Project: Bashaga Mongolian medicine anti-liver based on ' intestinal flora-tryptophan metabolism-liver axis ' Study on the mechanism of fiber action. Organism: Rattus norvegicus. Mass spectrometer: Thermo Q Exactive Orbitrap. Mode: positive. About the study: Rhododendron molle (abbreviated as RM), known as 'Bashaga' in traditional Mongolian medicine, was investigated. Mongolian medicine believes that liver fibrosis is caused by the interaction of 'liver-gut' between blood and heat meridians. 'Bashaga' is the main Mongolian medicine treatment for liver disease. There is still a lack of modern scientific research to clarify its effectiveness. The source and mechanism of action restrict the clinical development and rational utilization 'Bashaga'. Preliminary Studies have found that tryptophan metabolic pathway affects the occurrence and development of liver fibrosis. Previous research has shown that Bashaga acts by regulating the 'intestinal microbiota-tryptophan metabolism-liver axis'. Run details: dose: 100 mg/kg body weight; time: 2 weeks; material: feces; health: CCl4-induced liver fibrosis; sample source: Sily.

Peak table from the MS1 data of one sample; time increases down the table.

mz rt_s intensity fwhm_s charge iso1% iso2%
660.4055 644 8.2e5 19 - - -
574.3863 644 7.2e5 10 - - -
624.9236 644 7.1e5 10 - - -
114.0168 644 6.6e5 40 - - -
806.5608 644 6.2e5 25 - - -
617.3818 644 5.4e5 19 - - -
153.0110 644 5.2e5 51 - - -
497.3235 644 4.6e5 21 - - -
178.9908 644 3.5e5 64 - - -
158.1904 644 3.2e5 27 - - -
364.2326 644 3.0e5 42 - - -
172.9564 644 3.0e5 45 - - -
191.1065 646 7.8e5 8 - - -
495.3593 646 6.2e5 15 - - -
555.3526 646 6.1e5 19 - - -
130.5334 646 4.0e5 21 - - -
333.2397 648 2.3e6 19 1 30 -
530.3610 648 2.1e6 13 2 39 -
602.9099 648 1.3e6 17 - - -
331.2840 648 1.1e6 6 - - -
552.3741 648 8.3e5 21 2 78 -
508.3481 650 2.4e6 19 2 55 -
488.8123 650 2.1e6 15 2 52 -
616.3786 650 1.9e6 25 2 79 -
580.8977 650 1.8e6 15 2 62 -
217.1951 650 1.8e6 15 - - -
594.8673 650 1.7e6 23 2 49 -
391.3205 650 1.7e6 11 - - -
510.8260 650 1.7e6 15 2 70 -
954.6343 650 1.4e6 23 1 55 -
399.3252 650 9.8e5 17 - - -
513.3031 650 9.0e5 10 1 48 -
555.8497 650 8.7e5 27 2 62 -
532.8387 650 8.5e5 19 - - -
365.3202 650 8.4e5 13 - - -
469.2770 650 7.3e5 10 - - -
177.1637 650 7.1e5 19 - - -
959.5902 650 6.3e5 21 - - -
491.2901 650 5.7e5 11 - - -
762.5349 650 5.1e5 19 - - -
561.3612 652 9.3e5 15 2 58 -
583.3750 652 9.2e5 15 2 56 -
577.8622 652 7.5e5 13 - - -
554.8519 652 5.5e5 23 - - -
599.8749 652 4.9e5 15 - - -
915.5639 654 1.7e6 19 1 54 -
486.3351 654 1.1e6 15 2 73 -
533.8363 654 8.2e5 15 2 80 -
383.3307 654 7.8e5 25 - - -
130.1541 654 6.1e5 61 - - -
558.3270 654 5.5e5 19 - - -
495.3230 656 2.3e6 21 2 69 -
495.3443 656 2.3e6 8 - - -
473.8111 656 1.5e6 29 2 37 -
539.3488 656 1.5e6 17 2 71 -
849.4934 656 1.0e6 19 - - -
457.3317 656 9.7e5 21 - - -
200.2450 656 9.6e5 59 - - -
805.4669 656 9.5e5 15 1 42 -
761.4409 656 9.4e5 17 - - -
893.5188 656 7.6e5 19 - - -
147.1209 656 4.3e5 51 - - -
517.3356 659 1.8e6 17 2 51 -
507.3169 659 1.2e6 27 - - -
511.8232 659 7.9e5 21 - - -
513.3376 659 6.5e5 10 - - -
536.3136 659 5.4e5 15 - - -
799.4604 659 5.0e5 13 - - -
506.3445 659 4.9e5 19 2 39 -
717.4148 659 4.8e5 19 - - -
484.3299 659 2.0e5 13 - - -
457.3499 661 1.8e6 8 - - -
282.2790 661 1.5e6 8 - - -
263.2367 661 1.4e6 15 - - -
104.5163 661 1.1e6 13 - - -
961.5851 661 9.7e5 10 - - -
439.3189 661 8.4e5 10 - - -
331.2630 661 7.1e5 13 - - -
547.3907 661 6.7e5 23 - - -
613.4433 661 6.6e5 13 - - -
121.0650 661 5.3e5 31 - - -
453.3344 661 4.9e5 10 - - -
623.3560 661 4.4e5 8 - - -
109.4079 661 3.7e5 15 - - -
733.5492 661 3.5e5 21 - - -
473.3095 663 2.5e6 27 1 22 74
639.5160 663 2.4e6 21 1 59 -
527.3537 663 2.3e6 21 1 34 -
256.2632 663 2.2e6 8 - - -
519.3289 663 2.0e6 21 1 42 -
514.3737 663 1.5e6 19 - - -
917.5611 663 1.3e6 21 1 42 -
873.5347 663 1.2e6 29 1 43 -
138.9953 663 1.2e6 17 - - -
163.9905 663 1.1e6 71 - - -
339.1625 663 1.0e6 8 - - -
470.3473 663 9.1e5 23 - - -
431.2765 663 8.5e5 15 - - -
643.4900 663 8.4e5 8 - - -
141.9586 663 8.1e5 21 - - -
